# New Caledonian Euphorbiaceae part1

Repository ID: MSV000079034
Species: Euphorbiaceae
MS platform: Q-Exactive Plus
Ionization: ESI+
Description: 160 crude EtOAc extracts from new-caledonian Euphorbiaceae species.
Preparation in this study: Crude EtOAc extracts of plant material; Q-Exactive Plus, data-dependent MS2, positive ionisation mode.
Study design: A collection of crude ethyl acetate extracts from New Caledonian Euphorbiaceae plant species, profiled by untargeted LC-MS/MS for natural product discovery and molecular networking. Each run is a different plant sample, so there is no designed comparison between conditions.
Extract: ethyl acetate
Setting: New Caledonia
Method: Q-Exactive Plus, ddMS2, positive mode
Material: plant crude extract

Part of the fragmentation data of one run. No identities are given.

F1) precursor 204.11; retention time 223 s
| Peak m/z | Int. |
| :--- | :--- |
| 84.960 | 58 |
| 146.060 | 1000 |
| 147.064 | 74 |
| 162.055 | 55 |
| 174.055 | 260 |
| 176.070 | 146 |
| 204.107 | 217 |

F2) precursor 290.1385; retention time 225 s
| Peak m/z | Int. |
| :--- | :--- |
| 81.070 | 94 |
| 93.070 | 48 |
| 109.065 | 41 |
| 119.086 | 59 |
| 135.080 | 72 |
| 163.112 | 43 |
| 206.081 | 73 |
| 218.081 | 950 |
| 219.084 | 83 |
| 240.102 | 49 |
| 257.104 | 51 |
| 272.128 | 1000 |
| 273.131 | 142 |
| 290.138 | 528 |

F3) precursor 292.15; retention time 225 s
| Peak m/z | Int. |
| :--- | :--- |
| 188.070 | 50 |
| 218.081 | 1000 |
| 219.084 | 106 |
| 274.143 | 153 |

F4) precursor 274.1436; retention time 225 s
| Peak m/z | Int. |
| :--- | :--- |
| 81.070 | 59 |
| 95.086 | 49 |
| 105.070 | 80 |
| 107.086 | 47 |
| 119.086 | 83 |
| 131.086 | 54 |
| 133.101 | 92 |
| 145.101 | 57 |
| 147.117 | 69 |
| 176.071 | 51 |
| 202.086 | 259 |
| 218.081 | 410 |
| 224.107 | 189 |
| 226.086 | 68 |
| 241.109 | 67 |
| 256.133 | 1000 |
| 257.136 | 118 |
| 274.143 | 171 |

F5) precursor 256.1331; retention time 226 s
| Peak m/z | Int. |
| :--- | :--- |
| 64.060 | 48 |
| 72.081 | 52 |
| 81.070 | 19 |
| 146.060 | 17 |
| 176.071 | 80 |
| 196.112 | 22 |
| 202.087 | 41 |
| 209.084 | 17 |
| 224.107 | 281 |
| 225.111 | 34 |
| 226.086 | 141 |
| 226.122 | 26 |
| 227.089 | 18 |
| 241.109 | 92 |
| 256.133 | 1000 |

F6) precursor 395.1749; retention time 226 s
| Peak m/z | Int. |
| :--- | :--- |
| 98.097 | 1000 |
| 99.100 | 42 |
| 182.154 | 158 |
| 311.117 | 480 |
| 312.118 | 50 |

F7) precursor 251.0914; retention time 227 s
| Peak m/z | Int. |
| :--- | :--- |
| 69.034 | 1000 |
| 71.050 | 73 |
| 79.055 | 94 |
| 83.050 | 346 |
| 85.029 | 148 |
| 91.058 | 89 |
| 95.049 | 44 |
| 105.034 | 667 |
| 106.037 | 55 |
| 111.044 | 165 |
| 123.044 | 237 |
| 129.054 | 89 |
| 191.179 | 74 |
| 204.927 | 45 |

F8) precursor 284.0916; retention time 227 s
| Peak m/z | Int. |
| :--- | :--- |
| 269.068 | 1000 |
| 270.071 | 114 |
| 284.091 | 908 |

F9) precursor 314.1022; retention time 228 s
| Peak m/z | Int. |
| :--- | :--- |
| 246.076 | 147 |
| 284.055 | 1000 |
| 285.058 | 99 |
| 299.078 | 502 |
| 300.081 | 59 |
| 314.102 | 482 |

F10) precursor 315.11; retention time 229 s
| Peak m/z | Int. |
| :--- | :--- |
| 284.055 | 1000 |
| 285.058 | 342 |
| 299.078 | 432 |
| 300.082 | 174 |

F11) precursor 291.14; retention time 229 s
| Peak m/z | Int. |
| :--- | :--- |
| 174.055 | 64 |
| 202.050 | 234 |
| 203.053 | 58 |
| 234.076 | 1000 |
| 235.079 | 290 |

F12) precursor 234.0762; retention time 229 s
| Peak m/z | Int. |
| :--- | :--- |
| 130.065 | 46 |
| 133.052 | 104 |
| 146.060 | 123 |
| 148.076 | 331 |
| 174.055 | 1000 |
| 175.058 | 96 |
| 176.070 | 291 |
| 191.057 | 64 |
| 202.050 | 820 |
| 203.054 | 86 |
| 204.065 | 92 |
| 219.052 | 266 |
| 234.076 | 449 |

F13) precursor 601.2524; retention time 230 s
| Peak m/z | Int. |
| :--- | :--- |
| 64.475 | 304 |
| 312.121 | 1000 |
| 313.124 | 139 |

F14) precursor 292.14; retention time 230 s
| Peak m/z | Int. |
| :--- | :--- |
| 175.058 | 56 |
| 202.050 | 95 |
| 203.053 | 217 |
| 234.076 | 323 |
| 235.079 | 1000 |
| 236.081 | 230 |

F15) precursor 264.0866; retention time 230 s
| Peak m/z | Int. |
| :--- | :--- |
| 204.065 | 34 |
| 220.060 | 120 |
| 249.063 | 787 |
| 250.066 | 93 |
| 264.086 | 1000 |

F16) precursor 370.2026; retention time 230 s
| Peak m/z | Int. |
| :--- | :--- |
| 58.066 | 346 |
| 106.065 | 1000 |
| 107.069 | 54 |
| 313.145 | 49 |
| 370.203 | 118 |

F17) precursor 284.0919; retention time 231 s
| Peak m/z | Int. |
| :--- | :--- |
| 269.068 | 1000 |
| 270.071 | 119 |
| 284.091 | 904 |

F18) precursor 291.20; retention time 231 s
| Peak m/z | Int. |
| :--- | :--- |
| 174.055 | 79 |
| 202.050 | 256 |
| 203.053 | 114 |
| 234.076 | 1000 |
| 235.079 | 667 |
| 236.081 | 63 |

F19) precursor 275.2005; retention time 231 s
| Peak m/z | Int. |
| :--- | :--- |
| 55.055 | 194 |
| 67.055 | 245 |
| 69.071 | 224 |
| 81.070 | 426 |
| 91.055 | 420 |
| 93.070 | 372 |
| 95.086 | 269 |
| 105.070 | 873 |
| 107.086 | 349 |
| 109.101 | 180 |
| 119.086 | 611 |
| 121.101 | 231 |
| 131.086 | 240 |
| 133.101 | 1000 |
| 145.101 | 326 |
| 147.117 | 911 |
| 159.117 | 240 |
| 275.201 | 893 |

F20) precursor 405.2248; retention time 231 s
| Peak m/z | Int. |
| :--- | :--- |
| 57.071 | 25 |
| 67.055 | 35 |
| 69.071 | 29 |
| 114.091 | 46 |
| 133.102 | 33 |
| 272.127 | 50 |
| 345.166 | 40 |
| 387.214 | 37 |
| 388.214 | 29 |
| 405.224 | 1000 |

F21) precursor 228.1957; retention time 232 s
| Peak m/z | Int. |
| :--- | :--- |
| 55.055 | 228 |
| 67.055 | 432 |
| 69.070 | 216 |
| 81.070 | 459 |
| 83.086 | 474 |
| 93.070 | 112 |
| 95.086 | 1000 |
| 97.065 | 72 |
| 97.101 | 244 |
| 107.086 | 82 |
| 109.101 | 692 |
| 111.081 | 76 |
| 119.086 | 142 |
| 123.117 | 76 |
| 133.101 | 128 |
| 147.117 | 70 |
| 175.148 | 193 |
| 212.065 | 304 |

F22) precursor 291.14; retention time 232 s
| Peak m/z | Int. |
| :--- | :--- |
| 174.055 | 67 |
| 202.050 | 235 |
| 203.053 | 52 |
| 218.081 | 77 |
| 234.076 | 1000 |
| 235.079 | 290 |
| 272.127 | 101 |
| 273.130 | 44 |

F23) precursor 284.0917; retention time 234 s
| Peak m/z | Int. |
| :--- | :--- |
| 269.068 | 1000 |
| 270.071 | 112 |
| 284.091 | 906 |

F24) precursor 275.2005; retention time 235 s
| Peak m/z | Int. |
| :--- | :--- |
| 55.055 | 194 |
| 67.055 | 226 |
| 69.070 | 191 |
| 81.070 | 281 |
| 83.086 | 161 |
| 91.055 | 406 |
| 93.070 | 244 |
| 95.086 | 247 |
| 105.070 | 797 |
| 107.086 | 268 |
| 119.086 | 692 |
| 131.085 | 239 |
| 133.101 | 1000 |
| 145.101 | 329 |
| 147.117 | 867 |
| 159.117 | 251 |
| 161.132 | 174 |
| 275.200 | 963 |

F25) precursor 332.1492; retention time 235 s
| Peak m/z | Int. |
| :--- | :--- |
| 69.070 | 180 |
| 165.054 | 83 |
| 186.055 | 70 |
| 204.065 | 606 |
| 205.069 | 51 |
| 216.065 | 44 |
| 232.060 | 1000 |
| 233.063 | 90 |
| 244.060 | 44 |
| 300.122 | 57 |

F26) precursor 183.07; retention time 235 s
| Peak m/z | Int. |
| :--- | :--- |
| 108.057 | 96 |
| 109.065 | 41 |
| 124.052 | 357 |
| 139.075 | 1000 |
| 140.078 | 63 |
| 165.054 | 109 |

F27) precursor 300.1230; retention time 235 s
| Peak m/z | Int. |
| :--- | :--- |
| 69.070 | 205 |
| 176.071 | 84 |
| 186.055 | 223 |
| 188.070 | 44 |
| 204.065 | 1000 |
| 205.069 | 84 |
| 216.065 | 52 |
| 232.060 | 899 |
| 233.063 | 79 |

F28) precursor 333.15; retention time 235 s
| Peak m/z | Int. |
| :--- | :--- |
| 69.070 | 215 |
| 186.055 | 98 |
| 204.065 | 681 |
| 205.069 | 169 |
| 216.065 | 46 |
| 232.060 | 1000 |
| 233.064 | 299 |
| 244.060 | 44 |
| 300.123 | 44 |

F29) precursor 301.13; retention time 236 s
| Peak m/z | Int. |
| :--- | :--- |
| 69.070 | 228 |
| 176.071 | 92 |
| 186.055 | 246 |
| 187.058 | 54 |
| 188.071 | 47 |
| 204.066 | 1000 |
| 205.069 | 216 |
| 216.066 | 52 |
| 232.060 | 821 |
| 233.064 | 215 |

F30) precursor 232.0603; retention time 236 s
| Peak m/z | Int. |
| :--- | :--- |
| 176.071 | 109 |
| 186.055 | 253 |
| 204.065 | 1000 |
| 205.069 | 100 |
| 220.060 | 45 |
| 232.060 | 634 |

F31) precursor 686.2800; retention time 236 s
| Peak m/z | Int. |
| :--- | :--- |
| 254.041 | 46 |
| 322.105 | 342 |
| 323.107 | 111 |
| 354.131 | 1000 |
| 355.134 | 333 |

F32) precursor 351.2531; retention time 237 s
| Peak m/z | Int. |
| :--- | :--- |
| 67.055 | 436 |
| 79.055 | 355 |
| 81.070 | 602 |
| 93.070 | 769 |
| 95.086 | 569 |
| 105.070 | 525 |
| 107.086 | 552 |
| 119.086 | 604 |
| 121.101 | 591 |
| 133.101 | 832 |
| 135.117 | 606 |
| 145.101 | 383 |
| 147.117 | 875 |
| 149.132 | 379 |
| 159.117 | 336 |
| 161.132 | 576 |
| 175.148 | 309 |
| 259.206 | 1000 |

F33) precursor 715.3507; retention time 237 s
| Peak m/z | Int. |
| :--- | :--- |
| 347.096 | 81 |
| 493.152 | 48 |
| 553.298 | 905 |
| 554.301 | 174 |
| 715.351 | 1000 |

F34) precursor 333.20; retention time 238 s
| Peak m/z | Int. |
| :--- | :--- |
| 69.070 | 204 |
| 176.071 | 41 |
| 186.055 | 88 |
| 204.065 | 655 |
| 205.069 | 150 |
| 216.065 | 52 |
| 232.060 | 1000 |
| 233.063 | 276 |
| 244.060 | 45 |
| 300.123 | 42 |

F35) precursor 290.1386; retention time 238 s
| Peak m/z | Int. |
| :--- | :--- |
| 81.070 | 83 |
| 93.070 | 93 |
| 95.086 | 80 |
| 109.065 | 102 |
| 111.081 | 68 |
| 119.086 | 75 |
| 135.080 | 140 |
| 151.075 | 124 |
| 161.096 | 66 |
| 202.050 | 146 |
| 206.081 | 97 |
| 207.138 | 77 |
| 218.081 | 600 |
| 234.076 | 813 |
| 235.079 | 68 |
| 272.128 | 1000 |
| 273.130 | 148 |
| 290.138 | 413 |

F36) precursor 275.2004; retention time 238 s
| Peak m/z | Int. |
| :--- | :--- |
| 55.055 | 239 |
| 67.055 | 190 |
| 69.070 | 167 |
| 79.055 | 189 |
| 81.070 | 334 |
| 83.086 | 179 |
| 91.054 | 436 |
| 93.070 | 264 |
| 95.086 | 230 |
| 105.070 | 903 |
| 107.086 | 317 |
| 119.086 | 701 |
| 131.085 | 228 |
| 133.101 | 1000 |
| 145.101 | 345 |
| 147.117 | 752 |
| 159.117 | 213 |
| 275.200 | 688 |

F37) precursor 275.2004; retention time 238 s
| Peak m/z | Int. |
| :--- | :--- |
| 55.055 | 189 |
| 81.070 | 312 |
| 91.055 | 408 |
| 93.070 | 177 |
| 95.086 | 226 |
| 105.070 | 818 |
| 107.086 | 245 |
| 119.086 | 616 |
| 131.086 | 211 |
| 133.101 | 1000 |
| 145.101 | 347 |
| 147.117 | 740 |
| 159.117 | 172 |
| 161.132 | 185 |
| 202.086 | 555 |
| 203.089 | 198 |
| 256.133 | 182 |
| 275.200 | 867 |

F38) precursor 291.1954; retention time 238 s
| Peak m/z | Int. |
| :--- | :--- |
| 57.034 | 157 |
| 81.070 | 179 |
| 83.086 | 151 |
| 93.070 | 180 |
| 95.086 | 189 |
| 107.086 | 187 |
| 109.065 | 190 |
| 111.081 | 402 |
| 119.085 | 144 |
| 123.080 | 149 |
| 135.080 | 277 |
| 151.075 | 1000 |
| 189.127 | 324 |
| 191.143 | 188 |
| 207.138 | 558 |
| 233.153 | 281 |
| 272.127 | 145 |
| 273.131 | 202 |

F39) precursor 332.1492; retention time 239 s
| Peak m/z | Int. |
| :--- | :--- |
| 69.070 | 180 |
| 186.055 | 74 |
| 204.065 | 596 |
| 205.068 | 42 |
| 216.066 | 56 |
| 232.060 | 1000 |
| 233.064 | 85 |
| 244.060 | 52 |
| 300.122 | 52 |

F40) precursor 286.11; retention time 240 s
| Peak m/z | Int. |
| :--- | :--- |
| 225.078 | 53 |
| 253.073 | 335 |
| 254.076 | 44 |
| 271.083 | 945 |
| 272.087 | 117 |
| 286.107 | 1000 |

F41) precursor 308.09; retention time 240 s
| Peak m/z | Int. |
| :--- | :--- |
| 81.070 | 57 |
| 97.101 | 46 |
| 119.086 | 40 |
| 292.058 | 122 |
| 293.065 | 1000 |
| 294.069 | 132 |
| 308.088 | 106 |

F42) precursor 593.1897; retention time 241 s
| Peak m/z | Int. |
| :--- | :--- |
| 293.065 | 714 |
| 294.069 | 79 |
| 308.089 | 1000 |
| 309.093 | 107 |

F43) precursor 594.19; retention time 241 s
| Peak m/z | Int. |
| :--- | :--- |
| 293.065 | 830 |
| 294.069 | 231 |
| 308.089 | 1000 |
| 309.092 | 309 |

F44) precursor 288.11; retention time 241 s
| Peak m/z | Int. |
| :--- | :--- |
| 226.082 | 81 |
| 254.077 | 417 |
| 255.079 | 76 |
| 271.083 | 78 |
| 272.087 | 1000 |
| 273.089 | 230 |
| 288.113 | 264 |

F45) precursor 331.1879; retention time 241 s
| Peak m/z | Int. |
| :--- | :--- |
| 69.070 | 120 |
| 204.066 | 479 |
| 232.060 | 1000 |
| 300.123 | 51 |
| 331.187 | 147 |

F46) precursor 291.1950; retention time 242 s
| Peak m/z | Int. |
| :--- | :--- |
| 57.034 | 276 |
| 67.055 | 252 |
| 79.055 | 300 |
| 81.070 | 440 |
| 91.054 | 208 |
| 93.070 | 265 |
| 95.086 | 199 |
| 97.102 | 246 |
| 105.070 | 229 |
| 107.086 | 292 |
| 109.065 | 409 |
| 117.070 | 284 |
| 119.086 | 566 |
| 131.086 | 353 |
| 135.080 | 1000 |
| 145.101 | 399 |
| 147.080 | 405 |
| 273.185 | 218 |

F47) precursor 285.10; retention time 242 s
| Peak m/z | Int. |
| :--- | :--- |
| 225.078 | 50 |
| 253.073 | 363 |
| 271.084 | 1000 |

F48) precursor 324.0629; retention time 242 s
| Peak m/z | Int. |
| :--- | :--- |
| 223.145 | 106 |
| 264.063 | 349 |
| 292.058 | 1000 |
| 293.063 | 176 |
| 293.187 | 63 |
| 295.202 | 56 |

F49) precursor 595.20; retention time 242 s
| Peak m/z | Int. |
| :--- | :--- |
| 293.066 | 777 |
| 294.069 | 803 |
| 295.072 | 146 |
| 308.089 | 915 |
| 309.092 | 1000 |
| 310.095 | 197 |

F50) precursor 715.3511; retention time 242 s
| Peak m/z | Int. |
| :--- | :--- |
| 347.094 | 95 |
| 363.090 | 64 |
| 391.246 | 43 |
| 483.216 | 41 |
| 493.152 | 110 |
| 507.170 | 39 |
| 553.298 | 792 |
| 554.301 | 127 |
| 577.250 | 43 |
| 645.273 | 45 |
| 715.350 | 1000 |

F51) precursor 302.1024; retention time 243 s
| Peak m/z | Int. |
| :--- | :--- |
| 242.081 | 245 |
| 256.060 | 55 |
| 256.097 | 49 |
| 270.076 | 1000 |
| 271.081 | 165 |
| 284.091 | 172 |

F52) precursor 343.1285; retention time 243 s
| Peak m/z | Int. |
| :--- | :--- |
| 69.070 | 586 |
| 167.106 | 90 |
| 204.066 | 315 |
| 216.066 | 40 |
| 231.077 | 1000 |
| 232.060 | 260 |
| 232.081 | 71 |
| 240.232 | 425 |

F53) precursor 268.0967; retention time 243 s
| Peak m/z | Int. |
| :--- | :--- |
| 95.050 | 180 |
| 106.065 | 129 |
| 107.049 | 700 |
| 108.053 | 53 |
| 132.044 | 106 |
| 134.060 | 333 |
| 135.044 | 329 |
| 222.091 | 382 |
| 223.094 | 58 |
| 250.086 | 1000 |
| 251.090 | 133 |
| 268.097 | 171 |

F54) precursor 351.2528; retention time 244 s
| Peak m/z | Int. |
| :--- | :--- |
| 67.055 | 428 |
| 79.055 | 388 |
| 81.070 | 673 |
| 93.070 | 768 |
| 95.086 | 515 |
| 105.070 | 633 |
| 107.086 | 647 |
| 119.086 | 904 |
| 121.101 | 569 |
| 133.101 | 927 |
| 135.117 | 731 |
| 147.117 | 982 |
| 149.133 | 420 |
| 159.117 | 489 |
| 161.133 | 678 |
| 175.148 | 399 |
| 241.195 | 378 |
| 259.205 | 1000 |

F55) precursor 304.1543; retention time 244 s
| Peak m/z | Int. |
| :--- | :--- |
| 206.081 | 78 |
| 232.097 | 185 |
| 239.094 | 53 |
| 254.117 | 224 |
| 256.097 | 108 |
| 271.120 | 204 |
| 286.144 | 1000 |
| 287.147 | 145 |
| 304.154 | 78 |

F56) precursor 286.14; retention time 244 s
| Peak m/z | Int. |
| :--- | :--- |
| 206.081 | 102 |
| 225.078 | 57 |
| 239.094 | 78 |
| 253.073 | 361 |
| 254.078 | 43 |
| 254.117 | 258 |
| 256.096 | 189 |
| 271.083 | 1000 |
| 271.119 | 259 |
| 272.087 | 120 |
| 286.143 | 977 |

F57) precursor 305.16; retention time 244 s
| Peak m/z | Int. |
| :--- | :--- |
| 206.081 | 102 |
| 232.097 | 207 |
| 233.100 | 65 |
| 239.094 | 70 |
| 254.117 | 248 |
| 255.121 | 99 |
| 256.096 | 157 |
| 257.100 | 45 |
| 271.120 | 230 |
| 272.123 | 82 |
| 286.143 | 1000 |
| 287.147 | 430 |

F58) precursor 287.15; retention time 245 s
| Peak m/z | Int. |
| :--- | :--- |
| 206.081 | 355 |
| 207.084 | 68 |
| 225.078 | 72 |
| 226.122 | 96 |
| 239.094 | 271 |
| 240.099 | 90 |
| 253.073 | 337 |
| 254.078 | 98 |
| 254.117 | 811 |
| 255.121 | 260 |
| 256.097 | 659 |
| 256.130 | 71 |
| 257.100 | 158 |
| 271.084 | 768 |
| 271.120 | 885 |
| 272.087 | 276 |
| 272.123 | 259 |
| 287.147 | 1000 |

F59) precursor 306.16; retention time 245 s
| Peak m/z | Int. |
| :--- | :--- |
| 207.084 | 55 |
| 232.097 | 56 |
| 233.100 | 164 |
| 240.097 | 55 |
| 255.121 | 229 |
| 256.124 | 43 |
| 257.100 | 124 |
| 272.123 | 215 |
| 287.147 | 1000 |
| 288.149 | 226 |

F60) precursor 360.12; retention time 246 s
| Peak m/z | Int. |
| :--- | :--- |
| 301.070 | 60 |
| 315.085 | 92 |
| 316.090 | 38 |
| 327.085 | 36 |
| 329.065 | 149 |
| 330.069 | 73 |
| 343.081 | 464 |
| 344.088 | 854 |
| 345.092 | 321 |
| 360.115 | 1000 |

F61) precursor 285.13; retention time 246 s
| Peak m/z | Int. |
| :--- | :--- |
| 69.070 | 157 |
| 216.065 | 1000 |
| 217.069 | 324 |
| 254.117 | 85 |
| 256.097 | 61 |
| 271.084 | 54 |
| 271.120 | 86 |

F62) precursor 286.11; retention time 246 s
| Peak m/z | Int. |
| :--- | :--- |
| 64.073 | 49 |
| 69.071 | 152 |
| 70.074 | 57 |
| 206.081 | 76 |
| 216.066 | 364 |
| 217.069 | 1000 |
| 218.071 | 195 |
| 239.094 | 62 |
| 253.074 | 68 |
| 254.118 | 217 |
| 256.097 | 155 |
| 271.084 | 208 |
| 271.121 | 254 |
| 286.108 | 205 |

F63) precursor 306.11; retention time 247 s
| Peak m/z | Int. |
| :--- | :--- |
| 207.085 | 73 |
| 232.097 | 53 |
| 233.101 | 182 |
| 240.097 | 53 |
| 255.121 | 215 |
| 256.125 | 42 |
| 257.101 | 133 |
| 272.124 | 217 |
| 273.127 | 41 |
| 287.147 | 1000 |
| 288.150 | 238 |

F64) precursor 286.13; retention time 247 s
| Peak m/z | Int. |
| :--- | :--- |
| 69.071 | 156 |
| 70.074 | 64 |
| 216.066 | 392 |
| 217.069 | 1000 |
| 218.071 | 205 |
| 254.117 | 68 |
| 256.097 | 55 |
| 271.084 | 106 |
| 271.120 | 73 |

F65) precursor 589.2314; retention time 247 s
| Peak m/z | Int. |
| :--- | :--- |
| 237.039 | 71 |
| 238.047 | 273 |
| 306.110 | 1000 |
| 307.114 | 114 |

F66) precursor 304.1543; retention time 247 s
| Peak m/z | Int. |
| :--- | :--- |
| 206.081 | 78 |
| 232.097 | 168 |
| 239.094 | 51 |
| 254.118 | 195 |
| 256.097 | 117 |
| 271.120 | 196 |
| 286.144 | 1000 |
| 287.147 | 154 |
| 304.155 | 78 |

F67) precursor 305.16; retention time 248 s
| Peak m/z | Int. |
| :--- | :--- |
| 206.081 | 89 |
| 232.097 | 206 |
| 233.100 | 67 |
| 239.094 | 72 |
| 254.117 | 242 |
| 255.121 | 90 |
| 256.097 | 162 |
| 257.100 | 43 |
| 271.120 | 240 |
| 272.123 | 86 |
| 286.144 | 1000 |
| 287.147 | 403 |
| 305.156 | 41 |

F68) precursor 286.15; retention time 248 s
| Peak m/z | Int. |
| :--- | :--- |
| 69.070 | 150 |
| 70.074 | 67 |
| 216.066 | 404 |
| 217.069 | 1000 |
| 218.071 | 215 |
| 253.073 | 40 |
| 254.118 | 40 |
| 271.084 | 115 |

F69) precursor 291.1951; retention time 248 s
| Peak m/z | Int. |
| :--- | :--- |
| 55.055 | 403 |
| 67.055 | 433 |
| 79.055 | 435 |
| 81.070 | 625 |
| 83.086 | 268 |
| 91.055 | 350 |
| 93.070 | 295 |
| 95.086 | 275 |
| 97.102 | 455 |
| 107.086 | 291 |
| 117.070 | 352 |
| 119.086 | 928 |
| 125.096 | 328 |
| 131.086 | 412 |
| 135.080 | 310 |
| 145.101 | 538 |
| 147.080 | 1000 |
| 273.185 | 349 |

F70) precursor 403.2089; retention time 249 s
| Peak m/z | Int. |
| :--- | :--- |
| 169.047 | 55 |
| 240.231 | 108 |
| 292.164 | 63 |
| 355.081 | 59 |
| 373.091 | 1000 |
| 374.096 | 154 |
| 375.214 | 59 |
| 388.118 | 96 |
| 403.208 | 529 |

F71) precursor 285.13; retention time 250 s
| Peak m/z | Int. |
| :--- | :--- |
| 69.070 | 154 |
| 216.065 | 1000 |
| 217.068 | 286 |
| 228.065 | 93 |
| 271.083 | 58 |

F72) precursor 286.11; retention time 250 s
| Peak m/z | Int. |
| :--- | :--- |
| 69.070 | 146 |
| 70.074 | 67 |
| 206.081 | 51 |
| 216.065 | 413 |
| 217.069 | 1000 |
| 218.071 | 188 |
| 228.065 | 922 |
| 229.068 | 87 |
| 253.073 | 217 |
| 254.117 | 112 |
| 256.060 | 173 |
| 256.096 | 89 |
| 271.083 | 583 |
| 271.119 | 115 |
| 272.086 | 70 |
| 286.107 | 606 |

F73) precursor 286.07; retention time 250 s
| Peak m/z | Int. |
| :--- | :--- |
| 69.071 | 91 |
| 216.065 | 260 |
| 217.069 | 661 |
| 218.071 | 109 |
| 228.065 | 1000 |
| 229.069 | 110 |
| 253.073 | 124 |
| 254.117 | 68 |
| 256.060 | 187 |
| 256.096 | 43 |
| 271.083 | 335 |
| 271.119 | 57 |

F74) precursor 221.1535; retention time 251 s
| Peak m/z | Int. |
| :--- | :--- |
| 67.055 | 183 |
| 69.070 | 222 |
| 79.055 | 433 |
| 81.070 | 520 |
| 91.054 | 275 |
| 93.070 | 993 |
| 95.049 | 734 |
| 95.086 | 406 |
| 105.070 | 363 |
| 107.086 | 807 |
| 119.086 | 351 |
| 121.101 | 222 |
| 133.101 | 183 |
| 161.132 | 454 |
| 163.111 | 184 |
| 179.143 | 205 |
| 185.132 | 219 |
| 221.153 | 1000 |
